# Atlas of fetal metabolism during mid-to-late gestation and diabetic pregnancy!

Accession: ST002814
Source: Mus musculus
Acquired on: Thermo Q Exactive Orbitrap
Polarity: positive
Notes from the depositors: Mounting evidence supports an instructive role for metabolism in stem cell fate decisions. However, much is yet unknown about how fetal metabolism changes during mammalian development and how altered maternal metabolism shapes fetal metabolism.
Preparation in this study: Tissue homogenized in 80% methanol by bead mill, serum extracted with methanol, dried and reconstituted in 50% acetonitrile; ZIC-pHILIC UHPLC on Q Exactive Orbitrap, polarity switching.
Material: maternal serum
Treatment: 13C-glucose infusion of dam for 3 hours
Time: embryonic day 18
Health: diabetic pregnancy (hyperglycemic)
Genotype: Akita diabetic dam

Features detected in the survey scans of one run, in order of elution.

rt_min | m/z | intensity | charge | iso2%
22.36 | 378.899 | 3.5e4 | - | -
22.36 | 142.005 | 2.8e4 | - | -
22.36 | 121.019 | 2.7e4 | - | -
22.36 | 139.029 | 1.2e4 | - | -
22.36 | 352.970 | 1.0e4 | - | -
22.36 | 308.998 | 7.7e3 | - | -
22.36 | 113.060 | 6.6e3 | - | -
22.36 | 210.060 | 6.5e3 | - | -
22.36 | 164.024 | 6.2e3 | - | -
22.36 | 353.934 | 5.8e3 | - | -
22.36 | 178.992 | 5.4e3 | - | -
22.36 | 271.089 | 5.4e3 | - | -
22.36 | 390.011 | 4.8e3 | - | -
22.36 | 171.088 | 4.6e3 | - | -
22.36 | 294.055 | 4.6e3 | - | -
22.36 | 191.127 | 4.3e3 | - | -
22.36 | 147.101 | 4.1e3 | - | -
22.42 | 269.004 | 3.5e4 | - | -
22.42 | 199.979 | 1.7e4 | - | -
22.42 | 162.045 | 1.1e4 | - | -
22.42 | 155.990 | 1.1e4 | - | -
22.42 | 352.936 | 1.0e4 | - | -
22.42 | 190.143 | 7.1e3 | - | -
22.42 | 191.027 | 7.0e3 | - | -
22.42 | 445.053 | 6.2e3 | - | -
22.42 | 342.168 | 5.4e3 | - | -
22.42 | 295.966 | 4.5e3 | - | -
22.42 | 239.148 | 3.8e3 | - | -
22.47 | 145.049 | 5.1e3 | - | -
22.53 | 198.096 | 1.8e4 | - | -
22.53 | 200.931 | 1.4e4 | - | -
22.53 | 126.055 | 7.6e3 | - | -
22.53 | 288.194 | 4.8e3 | - | -
22.53 | 187.096 | 4.2e3 | - | -
22.59 | 412.886 | 5.7e3 | - | -
22.59 | 447.924 | 5.5e3 | - | -
22.59 | 139.982 | 4.7e3 | - | -
22.59 | 216.122 | 4.5e3 | - | -
22.59 | 185.092 | 4.2e3 | - | -
22.65 | 196.117 | 5.2e3 | - | -
22.65 | 158.922 | 4.3e3 | - | -
22.70 | 182.028 | 7.9e3 | - | -
22.70 | 137.080 | 6.5e3 | - | -
22.76 | 256.058 | 5.2e4 | - | -
22.76 | 212.033 | 1.9e4 | - | -
22.76 | 166.974 | 1.7e4 | - | -
22.76 | 296.050 | 1.6e4 | - | -
22.76 | 218.935 | 9.0e3 | - | -
22.76 | 212.072 | 6.9e3 | - | -
22.76 | 212.111 | 6.4e3 | - | -
22.82 | 212.011 | 4.0e4 | - | -
22.82 | 212.174 | 3.5e4 | - | -
22.82 | 452.879 | 3.0e4 | 1 | -
22.82 | 135.066 | 2.0e4 | - | -
22.82 | 428.274 | 1.2e4 | - | -
22.82 | 340.040 | 1.1e4 | - | -
22.87 | 383.216 | 6.7e4 | 1 | -
22.87 | 212.014 | 4.3e4 | - | -
22.87 | 401.246 | 3.4e4 | - | -
22.87 | 405.198 | 2.8e4 | - | -
22.87 | 423.247 | 2.6e4 | - | -
22.87 | 313.982 | 2.6e4 | - | -
22.87 | 262.237 | 2.5e4 | - | -
22.87 | 318.937 | 2.4e4 | - | -
22.87 | 258.205 | 2.3e4 | - | -
22.87 | 339.263 | 2.3e4 | - | -
22.87 | 293.221 | 2.2e4 | - | -
22.87 | 438.377 | 2.2e4 | - | -
22.87 | 394.351 | 2.1e4 | - | -
22.87 | 545.996 | 1.8e4 | - | -
22.87 | 316.187 | 1.6e4 | - | -
22.87 | 257.221 | 1.5e4 | - | -
22.87 | 286.200 | 1.3e4 | - | -
22.87 | 287.221 | 1.2e4 | - | -
22.87 | 399.249 | 1.0e4 | - | -
22.87 | 299.257 | 9.3e3 | - | -
22.87 | 399.889 | 8.4e3 | - | -
22.92 | 279.158 | 2.4e5 | 1 | -
22.92 | 432.236 | 1.7e5 | 1 | -
22.92 | 290.268 | 1.7e5 | 1 | -
22.92 | 278.210 | 1.5e5 | 1 | -
22.92 | 415.210 | 9.1e4 | 1 | -
22.92 | 295.237 | 7.4e4 | - | -
22.92 | 296.257 | 7.0e4 | - | -
22.92 | 117.070 | 7.0e4 | - | -
22.92 | 304.247 | 5.0e4 | - | -
22.92 | 258.242 | 4.4e4 | - | -
22.92 | 212.060 | 4.2e4 | - | -
22.92 | 288.252 | 4.1e4 | - | -
22.92 | 332.278 | 3.9e4 | - | -
22.92 | 122.081 | 3.9e4 | - | -
22.92 | 375.936 | 3.5e4 | - | -
22.92 | 318.299 | 3.4e4 | - | -
22.92 | 406.221 | 3.1e4 | - | -
22.92 | 315.252 | 2.9e4 | - | -
22.92 | 310.236 | 2.7e4 | - | -
22.92 | 267.206 | 2.7e4 | - | -
22.92 | 330.216 | 2.6e4 | - | -
22.92 | 200.164 | 2.4e4 | - | -
22.92 | 213.094 | 2.3e4 | - | -
22.92 | 370.232 | 2.2e4 | - | -
22.92 | 350.325 | 2.0e4 | - | -
22.92 | 306.299 | 2.0e4 | - | -
22.92 | 297.159 | 1.9e4 | - | -
22.92 | 313.189 | 1.9e4 | - | -
22.92 | 353.265 | 1.8e4 | - | -
22.92 | 316.283 | 1.8e4 | - | -
22.92 | 310.200 | 1.8e4 | - | -
22.92 | 261.159 | 1.7e4 | - | -
22.92 | 249.185 | 1.7e4 | - | -
22.92 | 162.112 | 1.7e4 | - | -
22.92 | 353.205 | 1.7e4 | - | -
22.92 | 234.184 | 1.6e4 | - | -
22.92 | 230.211 | 1.6e4 | - | -
22.92 | 294.205 | 1.5e4 | - | -
22.92 | 432.884 | 1.4e4 | - | -
22.92 | 331.001 | 1.4e4 | - | -
22.92 | 255.231 | 1.4e4 | - | -
22.92 | 174.148 | 1.4e4 | - | -
22.92 | 381.296 | 1.4e4 | - | -
22.92 | 328.201 | 1.3e4 | - | -
22.92 | 146.117 | 1.2e4 | - | -
22.92 | 286.273 | 1.2e4 | - | -
22.92 | 268.190 | 1.1e4 | - | -
22.92 | 380.335 | 1.1e4 | - | -
22.92 | 212.052 | 1.1e4 | - | -
22.92 | 119.085 | 1.0e4 | - | -
22.92 | 140.959 | 9.7e3 | - | -
22.92 | 744.773 | 9.3e3 | - | -
22.92 | 179.106 | 8.7e3 | - | -
22.98 | 228.195 | 2.7e5 | 1 | -
22.98 | 238.179 | 1.0e5 | 1 | -
22.98 | 158.153 | 8.7e4 | - | -
22.98 | 224.200 | 7.7e4 | - | -
22.98 | 330.169 | 5.2e4 | 1 | -
22.98 | 272.257 | 5.0e4 | - | -
22.98 | 222.148 | 3.5e4 | - | -
22.98 | 186.185 | 3.4e4 | - | -
22.98 | 244.226 | 3.2e4 | - | -
22.98 | 300.288 | 2.1e4 | - | -
22.98 | 251.175 | 2.1e4 | - | -
22.98 | 214.179 | 2.0e4 | - | -
22.98 | 370.980 | 2.0e4 | - | -
22.98 | 216.195 | 2.0e4 | - | -
22.98 | 447.912 | 1.9e4 | - | -
22.98 | 212.164 | 1.9e4 | - | -
22.98 | 166.086 | 1.9e4 | - | -
22.98 | 198.185 | 1.8e4 | - | -
22.98 | 246.195 | 1.8e4 | - | -
22.98 | 256.226 | 1.5e4 | - | -
22.98 | 226.179 | 1.5e4 | - | -
22.98 | 240.195 | 1.4e4 | - | -
22.98 | 222.184 | 1.4e4 | - | -
22.98 | 265.190 | 1.3e4 | - | -
22.98 | 358.200 | 1.3e4 | - | -
22.98 | 161.096 | 1.3e4 | - | -
22.98 | 336.179 | 1.3e4 | - | -
22.98 | 219.098 | 1.2e4 | - | -
22.98 | 182.117 | 1.2e4 | - | -
22.98 | 253.190 | 1.1e4 | - | -
22.98 | 445.163 | 1.1e4 | - | -
22.98 | 223.168 | 9.7e3 | - | -
22.98 | 208.169 | 9.6e3 | - | -
22.98 | 395.918 | 6.9e3 | - | -
23.03 | 237.195 | 2.5e5 | 1 | -
23.03 | 249.195 | 1.7e5 | 1 | -
23.03 | 256.262 | 9.1e4 | 1 | -
23.03 | 250.179 | 8.4e4 | 1 | -
23.03 | 228.231 | 6.4e4 | - | -
23.03 | 338.340 | 5.5e4 | 1 | -
23.03 | 236.073 | 5.2e4 | - | -
23.03 | 172.169 | 5.0e4 | - | -
23.03 | 200.200 | 5.0e4 | - | -
23.03 | 210.185 | 4.5e4 | - | -
23.03 | 220.169 | 3.9e4 | - | -
23.03 | 151.086 | 3.1e4 | - | -
23.03 | 181.133 | 2.8e4 | - | -
23.03 | 225.195 | 2.8e4 | - | -
23.03 | 400.886 | 2.7e4 | - | -
23.03 | 214.216 | 2.3e4 | - | -
23.03 | 391.959 | 2.1e4 | - | -
23.03 | 241.085 | 2.0e4 | - | -
23.03 | 433.355 | 2.0e4 | - | -
23.03 | 223.180 | 2.0e4 | - | -
23.03 | 144.138 | 1.8e4 | - | -
23.03 | 616.174 | 1.6e4 | - | -
23.03 | 165.102 | 1.6e4 | - | -
23.03 | 194.153 | 1.4e4 | - | -
23.03 | 264.206 | 1.4e4 | - | -
23.03 | 156.138 | 1.3e4 | - | -
23.03 | 230.117 | 1.3e4 | - | -
23.03 | 170.153 | 1.2e4 | - | -
23.03 | 154.122 | 1.1e4 | - | -
23.03 | 168.138 | 1.1e4 | - | -
23.03 | 122.096 | 1.1e4 | - | -
23.03 | 166.122 | 7.7e3 | - | -
23.09 | 169.133 | 7.3e4 | - | -
23.09 | 180.101 | 2.9e4 | - | -
23.09 | 236.200 | 1.7e4 | - | -
23.09 | 162.091 | 1.5e4 | - | -
23.09 | 226.122 | 1.3e4 | - | -
23.09 | 250.987 | 1.2e4 | - | -
23.09 | 150.091 | 1.1e4 | - | -
23.15 | 220.132 | 8.2e4 | - | -
23.15 | 202.122 | 7.1e4 | - | -
23.15 | 284.196 | 3.1e4 | - | -
23.15 | 181.169 | 2.1e4 | - | -
23.15 | 195.185 | 2.0e4 | - | -
23.15 | 245.200 | 1.6e4 | - | -
23.15 | 139.122 | 1.5e4 | - | -
23.15 | 167.154 | 1.2e4 | - | -
23.15 | 192.101 | 5.6e3 | - | -
23.15 | 338.882 | 5.2e3 | - | -
23.20 | 274.273 | 3.8e5 | 1 | -
23.20 | 246.242 | 2.2e5 | 1 | -
23.20 | 218.211 | 6.9e4 | 1 | -
23.20 | 315.078 | 3.7e4 | - | -
23.20 | 158.096 | 2.9e4 | - | -
23.20 | 226.158 | 2.0e4 | 1 | -
23.20 | 198.091 | 1.3e4 | - | -
23.20 | 183.080 | 1.0e4 | - | -
23.20 | 195.112 | 9.4e3 | - | -
23.20 | 313.320 | 8.1e3 | - | -
23.26 | 122.060 | 8.4e4 | 1 | -
23.26 | 144.080 | 1.9e4 | - | -
23.26 | 184.169 | 1.7e4 | - | -
23.26 | 285.289 | 6.1e3 | - | -
23.26 | 240.047 | 5.5e3 | - | -
23.26 | 234.090 | 4.8e3 | - | -
23.32 | 147.112 | 2.5e4 | - | -
23.32 | 346.008 | 2.4e4 | - | -
23.32 | 138.066 | 1.9e4 | - | -
23.32 | 175.118 | 1.4e4 | - | -
23.32 | 198.055 | 6.5e3 | - | -
23.32 | 174.000 | 4.2e3 | - | -
23.32 | 85.051 | 4.1e3 | - | -
23.37 | 212.073 | 6.7e3 | - | -
23.43 | 147.055 | 6.0e3 | - | -
23.50 | 151.032 | 4.9e3 | - | -
23.55 | 642.600 | 5.3e3 | - | -
23.55 | 193.169 | 4.1e3 | - | -
23.55 | 196.117 | 3.8e3 | - | -
23.55 | 138.054 | 3.7e3 | - | -
23.62 | 193.001 | 1.7e4 | - | -
23.62 | 178.986 | 1.3e4 | - | -
23.62 | 346.019 | 9.6e3 | - | -
23.62 | 270.314 | 6.2e3 | - | -
23.62 | 180.981 | 4.8e3 | - | -
23.62 | 388.340 | 3.8e3 | - | -
23.67 | 347.015 | 5.7e3 | - | -
23.67 | 186.952 | 3.5e3 | - | -
23.74 | 145.985 | 6.2e3 | - | -
23.74 | 298.345 | 5.1e3 | - | -
23.74 | 200.967 | 4.4e3 | - | -
23.74 | 213.195 | 3.9e3 | - | -
23.74 | 161.096 | 3.5e3 | - | -
23.80 | 242.283 | 2.1e4 | 1 | -
23.80 | 219.148 | 9.9e3 | - | -
23.80 | 518.898 | 3.9e3 | - | -
23.80 | 212.078 | 3.6e3 | - | -
23.86 | 214.252 | 1.8e4 | - | -
23.86 | 212.059 | 9.3e3 | - | -
23.91 | 873.770 | 5.1e3 | - | -
23.91 | 500.887 | 4.4e3 | - | -
23.91 | 288.194 | 3.7e3 | - | -
23.91 | 192.138 | 3.3e3 | - | -
24.04 | 212.117 | 7.4e3 | - | -
24.04 | 900.796 | 5.4e3 | - | -
24.10 | 874.781 | 1.5e4 | 1 | -
24.10 | 194.997 | 6.4e3 | - | -
24.10 | 898.780 | 4.4e3 | - | -
24.10 | 896.765 | 3.9e3 | - | -
24.10 | 424.361 | 3.3e3 | - | -
24.10 | 89.071 | 3.1e3 | - | -
24.15 | 872.766 | 7.4e3 | - | -
24.15 | 922.780 | 4.9e3 | - | -
24.15 | 244.262 | 4.7e3 | - | -
24.15 | 513.943 | 4.3e3 | - | -
24.15 | 924.795 | 3.7e3 | - | -
24.22 | 876.795 | 1.1e4 | 1 | -
24.22 | 285.179 | 3.6e3 | - | -
24.22 | 199.132 | 3.6e3 | - | -
24.22 | 147.101 | 3.4e3 | - | -
24.22 | 215.211 | 3.2e3 | - | -
24.27 | 192.159 | 9.4e4 | - | -
24.27 | 201.159 | 4.7e4 | - | -
24.27 | 147.076 | 3.9e4 | - | -
24.27 | 346.008 | 1.4e4 | - | -
24.27 | 91.054 | 4.8e3 | - | -
24.27 | 193.143 | 4.6e3 | - | -
24.27 | 208.162 | 3.8e3 | - | -
24.27 | 235.136 | 3.2e3 | - | -
24.33 | 315.078 | 1.3e5 | 1 | -
24.33 | 293.096 | 8.8e4 | - | -
24.33 | 155.142 | 3.4e3 | - | -
24.39 | 902.811 | 3.6e3 | - | -
24.39 | 139.086 | 3.4e3 | - | -
24.45 | 231.158 | 4.0e3 | - | -
24.51 | 212.178 | 1.6e4 | - | -
24.51 | 230.117 | 3.8e3 | - | -
24.51 | 388.340 | 3.5e3 | - | -
24.57 | 212.014 | 1.7e4 | - | -
24.63 | 495.932 | 4.4e3 | - | -
24.63 | 444.892 | 3.8e3 | - | -
24.75 | 212.073 | 7.6e3 | - | -
24.75 | 224.091 | 3.3e3 | - | -
24.81 | 258.278 | 6.0e3 | - | -
24.81 | 185.091 | 4.6e3 | - | -
24.81 | 140.070 | 4.2e3 | - | -
24.81 | 209.060 | 3.7e3 | - | -
24.81 | 257.221 | 3.6e3 | - | -
24.81 | 224.200 | 3.4e3 | - | -
24.87 | 212.063 | 8.1e3 | - | -
24.87 | 242.174 | 4.5e3 | - | -
24.87 | 240.135 | 3.7e3 | - | -
24.93 | 212.115 | 6.8e3 | - | -
24.93 | 238.199 | 4.7e3 | - | -
24.93 | 243.194 | 4.2e3 | - | -
24.99 | 405.221 | 4.7e3 | - | -
24.99 | 201.148 | 4.5e3 | - | -
24.99 | 127.075 | 4.3e3 | - | -
24.99 | 205.118 | 3.6e3 | - | -
24.99 | 205.143 | 3.5e3 | - | -
24.99 | 150.120 | 3.4e3 | - | -
25.04 | 319.165 | 4.1e3 | - | -
25.04 | 137.024 | 3.8e3 | - | -
25.04 | 155.142 | 3.7e3 | - | -
25.04 | 208.162 | 3.5e3 | - | -
25.11 | 139.075 | 4.4e3 | - | -
25.11 | 152.070 | 4.0e3 | - | -
25.11 | 380.335 | 4.0e3 | - | -
25.11 | 141.065 | 3.9e3 | - | -
25.11 | 160.116 | 3.1e3 | - | -
25.17 | 171.120 | 6.1e3 | - | -
25.17 | 408.366 | 4.0e3 | - | -
25.22 | 155.081 | 4.2e3 | - | -
25.22 | 324.143 | 3.5e3 | - | -
25.28 | 230.247 | 6.5e4 | 1 | -
25.28 | 304.298 | 1.2e4 | - | -
25.28 | 194.153 | 5.7e3 | - | -
25.28 | 179.106 | 4.3e3 | - | -
25.28 | 223.168 | 4.2e3 | - | -
25.28 | 280.153 | 3.9e3 | - | -
25.28 | 239.040 | 3.7e3 | - | -
25.34 | 129.066 | 4.1e3 | - | -
25.34 | 170.154 | 4.0e3 | - | -
25.34 | 257.266 | 3.6e3 | - | -
25.40 | 138.054 | 4.2e3 | - | -
25.40 | 241.215 | 4.0e3 | - | -
25.46 | 212.011 | 2.8e4 | - | -
25.46 | 346.008 | 1.7e4 | - | -
25.46 | 171.052 | 9.5e3 | - | -
25.46 | 170.081 | 4.3e3 | - | -
25.46 | 89.071 | 3.9e3 | - | -
25.46 | 215.138 | 3.8e3 | - | -
25.52 | 315.078 | 1.5e5 | 1 | -
25.52 | 293.096 | 7.2e4 | - | -
25.52 | 213.093 | 1.4e4 | - | -
25.52 | 224.091 | 4.3e3 | - | -
25.52 | 161.095 | 3.8e3 | - | -
25.58 | 212.130 | 2.3e4 | - | -
25.58 | 409.243 | 6.7e3 | - | -
25.58 | 341.216 | 5.2e3 | - | -
25.58 | 143.070 | 4.4e3 | - | -
25.58 | 242.283 | 4.2e3 | - | -
25.64 | 212.175 | 3.3e4 | - | -
25.64 | 91.054 | 6.2e3 | - | -
25.64 | 388.340 | 4.7e3 | - | -
25.64 | 309.325 | 4.5e3 | - | -
25.64 | 206.088 | 4.3e3 | - | -
25.64 | 211.096 | 4.2e3 | - | -
25.64 | 137.096 | 4.1e3 | - | -
25.64 | 167.081 | 3.9e3 | - | -
25.64 | 238.199 | 3.5e3 | - | -
25.70 | 171.087 | 1.1e4 | - | -
25.70 | 346.029 | 5.0e3 | - | -
25.70 | 262.942 | 4.1e3 | - | -
25.70 | 245.210 | 4.1e3 | - | -
25.70 | 104.059 | 3.9e3 | - | -
25.70 | 215.102 | 3.8e3 | - | -
25.70 | 232.190 | 3.6e3 | - | -
25.76 | 327.076 | 5.3e3 | - | -
25.76 | 155.142 | 3.5e3 | - | -
25.81 | 202.216 | 2.7e4 | - | -
25.81 | 212.057 | 1.1e4 | - | -
25.81 | 228.268 | 7.4e3 | - | -
25.81 | 209.059 | 4.2e3 | - | -
25.81 | 366.209 | 4.1e3 | - | -
25.81 | 195.137 | 4.0e3 | - | -
25.81 | 230.117 | 3.6e3 | - | -
25.87 | 171.055 | 8.3e3 | - | -
25.87 | 223.168 | 3.9e3 | - | -
25.87 | 199.132 | 3.7e3 | - | -
25.99 | 185.091 | 4.2e3 | - | -
25.99 | 226.122 | 3.9e3 | - | -
25.99 | 129.091 | 3.6e3 | - | -
26.05 | 167.081 | 4.5e3 | - | -
26.05 | 247.225 | 4.4e3 | - | -
26.11 | 213.093 | 1.3e4 | - | -
26.11 | 148.096 | 3.9e3 | - | -
